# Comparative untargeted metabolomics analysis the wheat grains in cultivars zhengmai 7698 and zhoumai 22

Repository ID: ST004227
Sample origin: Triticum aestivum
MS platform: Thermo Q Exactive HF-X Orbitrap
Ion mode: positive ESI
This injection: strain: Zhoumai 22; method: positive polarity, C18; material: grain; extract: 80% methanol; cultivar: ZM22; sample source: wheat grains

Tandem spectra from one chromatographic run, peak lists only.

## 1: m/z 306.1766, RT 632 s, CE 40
{306.1935, 0.007}, {306.2100, 0.006}, {306.2762, 1.000}, {306.3596, 0.006}

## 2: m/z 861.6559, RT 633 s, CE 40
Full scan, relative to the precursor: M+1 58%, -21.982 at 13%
{67.0546, 0.012}, {107.0852, 0.011}, {214.1667, 0.120}, {214.1922, 0.015}, {216.2167, 0.009}, {283.0191, 0.017}, {300.9763, 0.028}, {465.2755, 0.040}, {470.9452, 0.009}, {861.6574, 1.000}

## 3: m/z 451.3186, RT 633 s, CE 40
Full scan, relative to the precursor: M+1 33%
{64.9777, 0.006}, {90.9769, 0.008}, {191.0677, 0.010}, {300.9500, 0.025}, {300.9909, 0.007}, {451.3167, 1.000}

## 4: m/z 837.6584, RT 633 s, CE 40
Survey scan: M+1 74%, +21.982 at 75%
{67.0547, 0.014}, {93.0685, 0.029}, {93.0757, 0.019}, {184.0725, 0.011}, {300.9403, 0.017}, {300.9817, 0.029}, {441.2827, 0.035}, {447.2908, 0.010}, {710.5713, 0.015}, {710.7012, 0.008}, {837.6581, 1.000}

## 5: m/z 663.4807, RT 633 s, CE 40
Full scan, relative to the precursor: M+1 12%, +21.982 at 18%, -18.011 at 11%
{57.0707, 0.042}, {71.0857, 0.012}, {99.0051, 0.009}, {136.0616, 0.013}, {214.0713, 0.122}, {214.0970, 0.030}, {251.1502, 0.009}, {300.9617, 0.046}, {323.2420, 0.018}, {327.0782, 0.047}, {341.2531, 0.021}, {351.2154, 0.047}, {383.1399, 0.030}, {397.2798, 0.011}, {407.2399, 0.013}, {439.2000, 0.030}, {495.2667, 0.027}, {551.3282, 0.036}, {607.3925, 0.039}, {663.4761, 1.000}

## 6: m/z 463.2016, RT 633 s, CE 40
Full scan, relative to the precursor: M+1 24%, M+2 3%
{90.9771, 0.226}, {327.2269, 1.000}, {328.2305, 0.087}, {395.2146, 0.121}

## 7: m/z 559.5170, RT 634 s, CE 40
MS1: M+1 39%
{300.9719, 0.009}, {559.5173, 1.000}

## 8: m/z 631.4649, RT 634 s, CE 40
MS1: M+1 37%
{327.2271, 1.000}, {328.2314, 0.048}

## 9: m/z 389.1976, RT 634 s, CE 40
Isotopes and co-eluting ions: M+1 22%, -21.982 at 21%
{73.0476, 0.017}, {85.0642, 0.015}, {91.0574, 0.024}, {105.8515, 0.010}, {116.8922, 0.010}, {208.8513, 0.012}, {236.8204, 0.012}, {300.9680, 0.107}, {325.2042, 0.025}, {343.2149, 0.039}, {357.0681, 0.041}, {389.1980, 1.000}

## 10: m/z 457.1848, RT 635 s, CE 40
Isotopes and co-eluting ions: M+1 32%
{90.9771, 1.000}, {214.8464, 0.096}, {327.2271, 0.502}, {389.1969, 0.231}, {457.1832, 0.620}

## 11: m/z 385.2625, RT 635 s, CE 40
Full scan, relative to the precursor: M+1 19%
{56.9641, 0.067}, {80.9466, 0.135}, {214.0807, 0.104}, {321.2102, 0.579}, {322.2144, 0.064}, {327.2270, 0.062}, {339.2208, 1.000}, {340.2224, 0.098}, {353.2359, 0.109}

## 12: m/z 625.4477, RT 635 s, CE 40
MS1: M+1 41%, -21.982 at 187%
{172.9350, 0.009}, {195.0286, 0.009}, {226.9329, 0.010}, {300.9356, 0.024}, {300.9794, 0.053}, {312.8134, 0.009}, {625.4434, 1.000}

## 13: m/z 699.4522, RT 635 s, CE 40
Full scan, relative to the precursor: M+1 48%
{90.9772, 0.044}, {327.2271, 1.000}, {328.2302, 0.057}, {395.2148, 0.061}, {631.4647, 0.203}, {699.4514, 0.073}

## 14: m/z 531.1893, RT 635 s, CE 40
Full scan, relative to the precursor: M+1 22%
{81.0702, 0.040}, {90.9771, 0.320}, {158.9644, 0.044}, {226.9519, 0.071}, {327.2271, 1.000}, {328.2298, 0.048}, {395.2144, 0.333}, {463.2017, 0.432}

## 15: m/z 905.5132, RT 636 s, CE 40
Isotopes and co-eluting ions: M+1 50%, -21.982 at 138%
{81.0706, 0.044}, {124.9378, 0.072}, {213.8358, 0.131}, {268.9796, 0.061}, {286.9904, 1.000}, {305.0003, 0.050}, {461.2027, 0.046}, {905.5143, 0.380}

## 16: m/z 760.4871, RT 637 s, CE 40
{86.0970, 0.197}, {124.9377, 0.071}, {125.0000, 0.171}, {184.0733, 1.000}, {437.2042, 0.156}

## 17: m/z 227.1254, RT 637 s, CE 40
{90.9770, 1.000}, {158.9641, 0.180}, {227.1232, 0.060}

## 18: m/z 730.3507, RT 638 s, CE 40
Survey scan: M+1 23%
{112.8677, 0.108}, {128.1564, 0.109}, {128.9893, 0.120}, {184.0742, 0.338}, {300.0148, 0.125}, {300.9508, 0.350}, {313.1541, 0.107}, {360.1773, 0.120}, {556.6800, 0.106}, {730.3511, 1.000}

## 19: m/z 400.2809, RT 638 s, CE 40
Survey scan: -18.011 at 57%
{84.9603, 0.110}, {90.9772, 1.000}, {95.0860, 0.041}, {300.9749, 0.078}, {323.2425, 0.068}, {332.2922, 0.570}, {333.2943, 0.046}, {339.2216, 0.052}, {340.2574, 0.110}, {341.2547, 0.094}, {368.2476, 0.188}

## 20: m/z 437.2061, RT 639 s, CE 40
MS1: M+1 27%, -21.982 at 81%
{64.9781, 0.036}, {90.9771, 0.015}, {124.9375, 0.056}, {180.9635, 0.006}, {300.9534, 0.008}, {301.2116, 0.037}, {369.1966, 0.006}, {437.2004, 1.000}

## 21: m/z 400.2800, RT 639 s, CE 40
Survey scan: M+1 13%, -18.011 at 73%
{84.9602, 0.043}, {90.9771, 1.000}, {300.9775, 0.072}, {332.2922, 0.564}, {333.2951, 0.058}, {340.2514, 0.042}, {341.2541, 0.056}, {368.2472, 0.082}

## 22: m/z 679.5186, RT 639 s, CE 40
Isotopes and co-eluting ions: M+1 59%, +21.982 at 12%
{56.9655, 0.237}, {71.9523, 0.045}, {214.8737, 0.046}, {214.8933, 0.049}, {321.2104, 0.323}, {323.2255, 0.343}, {339.2206, 0.499}, {341.2364, 1.000}, {342.2404, 0.049}, {353.2364, 0.042}, {355.2537, 0.080}, {359.2471, 0.201}, {397.2619, 0.108}, {679.5206, 0.601}

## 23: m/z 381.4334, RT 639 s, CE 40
{300.9558, 1.000}

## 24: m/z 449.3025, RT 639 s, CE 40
{90.9771, 0.562}, {381.2973, 1.000}, {382.3020, 0.074}

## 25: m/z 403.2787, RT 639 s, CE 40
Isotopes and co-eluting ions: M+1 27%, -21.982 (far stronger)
{104.9947, 0.095}, {137.0209, 0.458}, {329.2427, 1.000}, {330.2459, 0.063}, {403.2773, 0.568}

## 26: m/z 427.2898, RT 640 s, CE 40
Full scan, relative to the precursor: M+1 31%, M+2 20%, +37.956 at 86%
{81.0705, 0.040}, {97.0653, 0.054}, {103.0244, 0.040}, {109.0652, 0.049}, {115.0243, 0.045}, {131.0190, 0.042}, {133.0347, 0.360}, {151.0453, 0.051}, {161.0295, 1.000}, {162.0309, 0.069}, {395.2654, 0.052}, {427.2906, 0.440}

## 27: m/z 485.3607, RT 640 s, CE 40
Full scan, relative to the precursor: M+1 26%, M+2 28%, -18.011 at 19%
{53.9267, 0.021}, {53.9300, 0.020}, {213.8188, 0.021}, {213.8446, 0.048}, {219.0640, 0.011}, {300.9653, 0.020}, {453.2976, 0.013}, {485.3607, 1.000}

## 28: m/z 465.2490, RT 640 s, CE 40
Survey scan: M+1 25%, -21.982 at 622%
{90.9769, 0.044}, {97.0265, 0.127}, {166.9630, 0.073}, {180.9788, 0.046}, {198.9891, 0.608}, {300.9808, 0.055}, {327.2278, 0.054}, {328.2291, 0.039}, {329.2337, 0.180}, {391.2132, 0.723}, {392.2155, 0.060}, {409.2242, 0.155}, {419.2437, 0.098}, {423.2383, 0.033}, {465.2466, 1.000}

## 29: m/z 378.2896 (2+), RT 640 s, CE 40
{56.9656, 0.052}, {57.0707, 0.129}, {67.0549, 0.018}, {71.0862, 0.089}, {81.0705, 0.036}, {83.0860, 0.014}, {85.1018, 0.048}, {95.0861, 0.043}, {109.1016, 0.021}, {112.0284, 0.177}, {112.9914, 0.020}, {131.0017, 0.146}, {149.0122, 0.125}, {223.0491, 0.092}, {245.1589, 0.116}, {245.6602, 0.028}, {323.2257, 0.116}, {324.2302, 0.017}, {341.2365, 0.245}, {341.3036, 0.019}, {342.2396, 0.037}, {348.2736, 0.019}, {350.2903, 0.056}, {359.2468, 0.038}, {368.3012, 0.042}, {378.2889, 1.000}, {396.2963, 0.033}, {415.2737, 0.032}

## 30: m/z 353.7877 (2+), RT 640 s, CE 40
{56.9656, 0.263}, {57.0707, 0.209}, {69.0706, 0.056}, {71.0862, 0.122}, {81.0705, 0.051}, {83.0861, 0.051}, {85.1018, 0.060}, {95.0860, 0.071}, {112.9913, 0.053}, {131.0017, 0.255}, {149.0123, 0.294}, {174.6324, 0.050}, {183.6378, 0.051}, {215.2463, 0.078}, {220.6562, 0.144}, {310.3107, 0.095}, {321.2102, 0.540}, {322.2141, 0.119}, {323.2267, 0.079}, {339.2208, 0.790}, {340.2235, 0.163}, {341.2362, 0.233}, {348.2578, 0.083}, {353.7865, 1.000}, {359.2479, 0.048}, {366.2679, 0.248}, {367.2711, 0.053}, {440.3052, 0.063}
